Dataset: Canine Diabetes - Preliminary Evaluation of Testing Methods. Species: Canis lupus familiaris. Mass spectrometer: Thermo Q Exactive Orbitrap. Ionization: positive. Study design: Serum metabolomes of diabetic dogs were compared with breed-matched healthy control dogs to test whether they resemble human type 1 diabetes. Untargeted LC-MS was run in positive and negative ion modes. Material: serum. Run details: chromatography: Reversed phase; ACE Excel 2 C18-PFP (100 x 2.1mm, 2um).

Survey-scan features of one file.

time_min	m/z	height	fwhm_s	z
14.80	341.2652	3.7e5	2	1
14.81	336.3097	6.8e5	3	1
14.81	445.1191	4.8e5	3	1
14.81	480.1562	4.1e5	3	1
14.81	319.2832	2.9e5	2	-
14.81	485.1115	2.4e5	3	1
14.82	89.5066	6.4e5	1	-
14.82	463.1295	4.4e5	3	1
14.83	85.0760	5.0e5	2	-
14.83	89.0081	4.3e5	1	-
14.83	91.0084	3.1e5	7	-
14.83	81.0447	1.8e5	35	-
14.83	89.5066	6.5e5	1	-
14.83	286.3096	3.2e5	4	1
14.84	394.3517	1.2e6	7	-
14.85	377.3249	3.7e5	6	-
14.85	395.3550	2.7e5	6	-
14.85	399.3069	5.5e5	5	1
14.86	89.5066	6.8e5	2	-
14.86	103.0864	1.8e5	2	-
14.86	91.0084	2.7e5	3	-
14.86	92.5031	2.4e5	3	-
14.87	424.3408	2.3e5	3	1
14.88	638.4013	2.2e5	4	1
14.89	91.0083	2.7e5	2	-
14.90	85.0760	8.6e5	1	-
14.90	89.0081	4.5e5	3	-
14.90	81.5204	2.9e5	1	-
14.90	109.0225	3.9e5	7	-
14.91	275.2573	2.1e5	3	1
14.92	350.3255	1.0e6	6	1
14.92	89.0080	4.3e5	1	-
14.92	333.2986	3.8e5	6	-
14.92	85.0759	2.0e5	1	-
14.93	110.9908	2.6e5	4	-
14.93	355.2806	4.3e5	7	-
14.93	71.0852	1.9e5	1	-
14.94	304.2983	3.4e5	3	1
14.94	92.5031	2.6e5	2	-
14.94	510.3905	2.4e5	6	1
14.94	84.0574	2.1e5	1	-
14.94	111.0385	6.9e5	9	-
14.94	91.0083	2.9e5	3	-
14.94	89.0081	4.8e5	2	-
14.94	108.5176	2.2e5	32	-
14.95	71.0853	3.1e5	1	-
14.95	245.2943	2.0e5	5	-
14.95	299.2561	2.3e5	2	-
14.95	574.5755	2.0e5	3	-
14.95	110.0230	3.2e5	11	-
14.95	70.9910	1.8e5	3	-
14.95	113.0707	1.7e5	1	-
14.96	71.0853	3.4e5	1	-
14.96	81.5204	3.2e5	3	-
14.96	81.0447	1.8e5	4	-
14.96	242.6779	1.7e5	2	-
14.97	121.0230	4.2e5	8	-
14.98	120.0253	1.0e6	8	-
14.98	81.5203	2.7e5	1	-
14.99	81.5203	3.0e5	1	-
14.99	92.5031	2.7e5	3	-
15.00	383.3292	1.8e5	2	1
15.00	110.0713	8.5e5	1	-
15.00	126.1024	3.6e5	1	-
15.00	110.9881	2.8e5	6	-
15.00	85.0759	1.1e6	1	-
15.00	113.0706	5.5e5	1	-
15.00	111.0914	3.3e5	1	-
15.00	122.0710	2.1e5	1	-
15.00	112.0865	1.7e5	1	-
15.00	70.9910	1.7e5	2	-
15.01	89.5066	6.3e5	5	-
15.01	91.0083	3.4e5	6	-
15.01	81.5204	2.7e5	1	-
15.02	84.0574	1.7e5	1	-
15.02	92.5031	2.7e5	2	-
15.03	89.0080	4.8e5	5	-
15.03	242.3887	2.5e5	2	-
15.03	199.1686	4.5e5	3	1
15.03	74.0600	4.1e5	65	-
15.03	111.1165	2.5e5	2	-
15.04	81.5203	2.7e5	1	-
15.05	89.0080	4.7e5	5	-
15.05	420.2488	2.3e5	48	-
15.05	113.0705	5.2e5	1	-
15.05	128.1179	3.3e5	1	-
15.05	126.1024	2.8e5	1	-
15.05	140.0815	2.3e5	1	-
15.05	103.0863	1.9e5	1	-
15.06	110.9898	2.7e5	7	-
15.06	796.5786	1.8e5	9	-
15.08	91.0083	3.1e5	1	-
15.09	85.0760	7.3e5	1	-
15.09	81.5204	2.8e5	4	-
15.10	91.0084	2.9e5	5	-
15.11	371.1818	2.1e5	2	1
15.11	349.1997	2.4e5	2	1
15.12	85.0760	4.2e5	1	-
15.12	89.5066	5.2e5	3	-
15.13	300.2888	3.6e5	2	1
15.15	796.5775	1.7e5	4	-
15.15	81.5204	2.8e5	2	-
15.16	92.5031	2.7e5	10	-
15.16	89.5066	5.6e5	1	-
15.16	90.5258	2.8e5	3	-
15.16	85.0760	8.9e5	1	-
15.16	113.0705	1.8e5	1	-
15.17	280.2627	1.8e5	3	-
15.17	103.0864	2.0e5	2	-
15.18	89.0081	4.4e5	6	-
15.19	796.5860	1.7e5	6	-
15.19	91.0083	3.0e5	2	-
15.19	438.2842	2.2e5	3	1
15.19	279.1584	1.9e5	4	-
15.20	125.0959	4.6e5	2	1
15.20	443.2393	2.9e5	2	1
15.20	81.5204	2.6e5	5	-
15.21	113.0705	2.0e5	1	-
15.22	89.5066	4.9e5	2	-
15.22	92.5031	2.5e5	3	-
15.23	538.3856	3.5e5	5	-
15.24	424.3045	1.9e5	2	1
15.24	149.0229	1.9e5	3	-
15.24	407.2780	6.2e5	3	1
15.24	90.5258	3.4e5	69	-
15.24	429.2601	3.3e5	3	1
15.24	89.0081	4.5e5	7	-
15.26	110.9895	2.8e5	14	-
15.26	91.0083	2.9e5	3	-
15.26	70.9909	1.8e5	2	-
15.27	89.5066	5.0e5	2	-
15.28	113.0704	1.7e5	2	-
15.28	85.0760	4.6e5	2	-
15.28	356.3511	2.7e5	3	1
15.28	338.3407	2.1e5	3	1
15.28	103.0864	1.7e5	2	-
15.29	81.5204	2.4e5	3	-
15.30	70.9910	1.8e5	5	-
15.32	303.2310	9.3e5	2	1
15.32	85.0760	8.8e5	1	-
15.32	359.1502	2.7e5	2	1
15.34	89.5066	5.1e5	6	-
15.34	81.5204	2.0e5	1	-
15.34	91.0083	3.0e5	4	-
15.34	111.0536	1.8e5	2	-
15.35	89.0080	4.3e5	2	-
15.35	113.0705	2.0e5	1	-
15.36	356.3511	2.4e5	3	-
15.37	89.0081	4.6e5	1	-
15.37	109.0225	3.4e5	104	-
15.37	226.1584	5.4e5	2	1
15.37	91.0083	3.1e5	3	-
15.37	92.5031	3.0e5	8	-
15.37	432.7550	2.4e5	50	2
15.39	92.5031	2.5e5	4	-
15.39	89.5066	4.8e5	1	-
15.40	85.0760	6.1e5	1	-
15.40	111.5188	7.2e5	8	-
15.40	74.0600	4.0e5	22	-
15.41	89.5066	4.3e5	1	-
15.42	89.5065	4.6e5	1	-
15.43	350.3253	1.9e5	3	-
15.43	89.0081	4.1e5	3	-
15.44	81.5204	2.5e5	6	-
15.44	113.0705	2.6e5	1	-
15.45	81.5203	2.2e5	2	-
15.46	335.1505	4.6e5	2	1
15.46	91.0083	3.0e5	2	-
15.46	732.5517	2.3e5	127	-
15.46	279.2312	4.1e5	3	1
15.48	279.1584	1.9e5	4	-
15.48	85.0760	6.4e5	1	-
15.49	110.9902	3.1e5	6	-
15.49	113.0705	2.4e5	1	-
15.49	89.5066	4.9e5	4	-
15.51	92.5031	2.7e5	7	-
15.51	81.5204	2.0e5	2	-
15.51	89.5066	4.7e5	1	-
15.51	70.9910	1.7e5	8	-
15.52	85.0760	8.2e5	1	1
15.52	103.0864	2.0e5	2	-
15.52	113.0705	2.3e5	3	-
15.52	89.5066	5.7e5	5	-
15.53	81.5203	2.0e5	1	-
15.54	110.9885	3.0e5	6	-
15.54	85.0759	5.9e5	1	-
15.54	640.3830	3.2e5	2	1
15.55	89.0081	4.2e5	3	-
15.56	70.9910	1.7e5	3	-
15.56	91.0084	3.3e5	6	-
15.59	81.5203	2.0e5	2	-
15.60	103.0864	2.1e5	3	-
15.61	89.0081	4.6e5	3	-
15.61	110.9887	3.5e5	3	-
15.61	113.0704	2.4e5	2	-
15.61	70.9909	1.8e5	1	-
15.61	85.0760	1.0e6	1	-
15.61	81.0447	2.4e5	21	-
15.62	811.5999	4.9e5	123	-
15.63	91.0082	3.2e5	1	-
